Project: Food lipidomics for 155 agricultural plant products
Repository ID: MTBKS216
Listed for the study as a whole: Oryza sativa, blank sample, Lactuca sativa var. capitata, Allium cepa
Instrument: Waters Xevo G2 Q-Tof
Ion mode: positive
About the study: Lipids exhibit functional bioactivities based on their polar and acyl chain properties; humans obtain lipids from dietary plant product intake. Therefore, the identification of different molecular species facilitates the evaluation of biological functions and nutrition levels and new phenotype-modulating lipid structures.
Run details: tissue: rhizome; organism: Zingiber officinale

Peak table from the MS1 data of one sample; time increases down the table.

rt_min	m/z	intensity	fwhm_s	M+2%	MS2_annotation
0.23	203.052	4.0e3	2	-
0.24	219.025	3.0e3	2	-
0.24	431.144	6.9e3	6	-
0.26	413.136	6.0e4	5	-
0.26	471.141	4.7e4	5	-
0.26	473.154	2.3e4	6	-
0.26	531.163	2.1e4	8	-
0.26	501.153	8.4e3	5	-
0.26	389.158	3.0e3	6	-
0.26	489.158	2.7e3	6	-
0.26	407.207	2.1e3	8	-
0.29	515.168	8.7e4	7	-
0.29	357.169	6.8e4	10	-	C21H25O5+
0.29	375.179	7.2e3	10	-
0.29	511.238	7.2e3	10	-
0.29	339.158	6.5e3	14	-
0.29	207.101	5.9e3	10	-
0.29	343.152	3.5e3	10	-
0.29	341.135	2.5e3	18	-
0.29	405.191	2.5e3	10	-
0.29	369.131	2.2e3	12	-
0.33	417.190	4.7e4	11	-	C23H29O7+
0.33	450.212	4.4e4	10	15
0.33	373.164	3.3e4	10	-
0.33	387.180	1.2e4	9	-
0.33	480.223	1.1e4	10	-
0.33	371.148	1.0e4	14	-
0.33	524.249	9.7e3	9	-
0.33	193.086	9.3e3	12	-
0.33	433.186	8.7e3	12	-
0.33	369.168	8.6e3	9	-
0.33	339.160	8.1e3	12	-
0.33	153.127	4.9e3	20	-
0.33	149.060	4.3e3	10	-
0.33	403.175	3.8e3	8	-
0.33	392.205	3.7e3	9	-
0.33	447.197	3.4e3	10	-
0.33	313.145	3.2e3	12	-
0.33	215.106	2.7e3	9	-
0.33	327.158	2.6e3	10	-
0.33	449.215	2.4e3	9	-
0.33	325.143	2.2e3	16	-
0.33	217.122	2.2e3	12	-
0.37	508.254	1.3e5	11	-	C26H38NO9+
0.37	494.237	1.2e5	11	6	C25H36NO9+
0.37	355.153	5.8e4	11	-
0.37	478.242	4.0e4	11	-
0.37	431.205	3.6e4	9	-
0.37	434.216	2.1e4	11	-
0.37	464.227	2.1e4	11	-
0.37	401.196	1.5e4	11	-
0.37	371.184	1.0e4	14	-
0.37	390.192	8.5e3	11	-
0.37	549.280	8.2e3	11	-
0.37	477.212	5.8e3	11	-
0.37	491.227	5.0e3	9	-
0.37	535.263	4.9e3	9	-
0.37	337.202	3.7e3	7	-
0.37	492.227	3.4e3	11	-
0.37	335.187	2.7e3	11	-
0.40	249.148	9.5e4	9	-	C15H21O3+
0.40	231.138	7.0e3	11	-
0.40	412.233	4.5e3	9	-
0.40	522.268	3.1e3	13	-
0.40	135.117	2.3e3	15	-
0.47	277.180	1.4e6	23	3	6-Gingerol, C17H26O4 [M+H-H2O]+
0.47	177.091	7.1e5	13	1	C11H13O2+
0.47	179.071	1.3e5	13	1
0.47	141.128	3.8e4	13	-
0.47	295.190	1.7e4	11	-
0.47	195.101	9.1e3	11	-
0.47	123.118	8.5e3	13	-
0.47	277.399	6.9e3	9	-
0.51	259.169	7.0e4	28	-	C17H23O2+
0.51	317.172	3.3e4	13	-
0.51	312.217	2.7e4	9	-
0.51	145.066	1.5e4	11	-
0.51	587.357	9.6e3	11	-
0.51	319.185	3.0e3	9	-
0.51	297.203	2.1e3	11	-
0.58	291.195	8.9e4	11	-
0.58	261.185	7.6e4	15	-
0.58	293.175	4.1e4	13	-
0.58	370.222	2.5e4	11	-
0.58	191.107	1.6e4	11	-
0.58	233.154	1.1e4	13	-
0.58	151.076	8.7e3	11	-
0.58	326.234	4.3e3	9	-
0.58	310.204	2.2e3	13	-
0.62	163.076	7.8e4	11	-
0.62	321.205	2.9e4	13	-
0.62	207.139	2.4e3	15	-
0.68	137.060	2.7e5	23	1
0.68	354.227	9.3e4	13	-
0.68	337.200	3.5e4	13	-
0.68	359.182	1.6e4	13	-
0.68	375.156	3.8e3	13	-
0.68	382.259	2.6e3	11	-
0.68	107.050	2.5e3	15	-
0.68	135.116	2.2e3	9	-
0.75	247.169	1.9e4	13	-
0.75	384.237	2.6e3	13	-
0.79	368.243	1.3e4	13	-
0.79	267.186	5.7e3	9	-
0.79	319.190	5.3e3	13	-
0.79	268.190	4.2e3	9	-
0.83	305.211	3.5e5	11	-
0.83	177.091	1.3e5	11	-	C11H13O2+
0.83	275.164	1.1e5	38	-	C17H23O3+
0.83	275.202	2.4e4	11	-
0.83	335.220	1.3e4	11	-
0.83	287.200	1.3e4	11	-
0.83	340.248	9.5e3	11	-
0.83	169.159	8.8e3	11	-
0.83	415.258	7.4e3	13	-
0.83	345.203	7.2e3	9	-
0.83	273.185	4.7e3	11	-
0.83	293.208	4.2e3	23	-
0.83	370.259	4.1e3	13	-
0.83	353.231	3.6e3	9	-
0.83	195.101	3.5e3	11	-
0.83	351.218	2.7e3	11	-
0.83	310.200	2.5e3	19	-
0.86	293.211	4.7e3	15	-
0.86	289.216	3.9e3	11	-
0.86	441.261	3.3e3	13	-
0.86	305.167	2.9e3	15	-
0.86	137.133	2.6e3	11	-
0.89	329.175	2.7e3	12	-
0.93	507.272	4.7e3	15	-
0.96	398.253	4.3e5	15	4
0.96	321.205	3.9e5	11	3	C19H29O4+
0.96	261.185	1.2e5	13	-
0.96	163.076	3.1e4	13	-
0.96	403.208	7.7e3	11	-
0.96	439.280	5.4e3	15	-
0.96	426.285	3.4e3	11	-
0.96	440.293	3.3e3	8	-
1.00	397.248	7.9e3	17	-
1.04	295.227	2.8e3	11	-
1.07	331.227	1.5e4	9	-
1.07	368.243	1.2e4	11	-
1.07	279.195	1.1e4	9	-
1.07	292.199	8.1e3	13	-
1.07	275.237	7.2e3	9	-
1.07	587.357	6.6e3	13	-
1.07	285.220	5.1e3	23	-
1.07	313.139	2.2e3	13	-
1.11	177.055	6.8e4	15	-	C10H9O3+
1.11	303.232	1.5e4	21	-
1.11	411.264	3.3e3	21	-
1.11	396.276	2.3e3	19	-
1.14	291.158	4.5e5	8	-
1.14	305.210	1.3e5	11	-	C19H29O3+
1.14	579.294	1.6e4	11	-
1.14	382.258	1.6e4	10	-
1.14	287.200	6.6e3	13	-
1.14	365.231	4.2e3	10	-
1.17	412.268	1.3e5	9	5
1.17	335.221	9.4e4	9	-	C20H31O4+
1.17	275.200	2.8e4	9	-
1.17	453.294	7.4e3	9	-
1.17	388.248	2.3e3	21	-
1.21	289.216	8.6e3	13	-
1.21	261.148	6.5e3	11	-
1.21	205.122	6.5e3	11	-
1.25	301.215	1.0e5	13	-	C20H29O2+
1.25	319.226	9.2e4	11	-	C20H31O3+
1.25	336.251	4.8e4	9	-
1.25	207.174	1.9e4	13	-
1.25	189.164	9.8e3	15	-
1.25	429.298	4.7e3	9	-
1.25	441.265	3.9e3	13	-
1.25	219.138	2.7e3	9	-
1.28	149.023	3.9e3	11	-
1.32	273.221	7.9e4	10	-
1.32	283.205	3.1e4	13	-
1.32	351.252	2.7e4	8	8
1.32	361.272	2.1e4	10	-
1.32	583.325	6.2e3	15	-
1.32	255.211	5.8e3	10	-
1.32	163.075	5.0e3	13	-
1.32	151.076	4.7e3	19	-
1.32	646.394	3.6e3	14	-
1.32	387.251	3.2e3	13	-
1.32	217.196	2.5e3	13	-
1.32	233.189	2.3e3	19	-
1.35	333.241	7.9e5	8	4	C21H33O3+
1.35	177.091	1.6e5	8	1	C11H13O2+
1.35	137.060	4.4e4	8	-
1.35	179.070	4.0e4	8	-
1.35	368.278	3.8e4	8	-	10-Gingerol, C21H34O4 [M+NH4]+
1.35	315.231	2.1e4	8	-
1.35	373.234	1.7e4	8	-
1.35	197.190	1.6e4	8	-
1.35	317.246	1.3e4	10	-
1.35	195.101	6.9e3	8	-
1.35	318.245	4.5e3	11	-
1.35	382.294	2.5e3	8	-
1.35	145.064	2.4e3	15	-
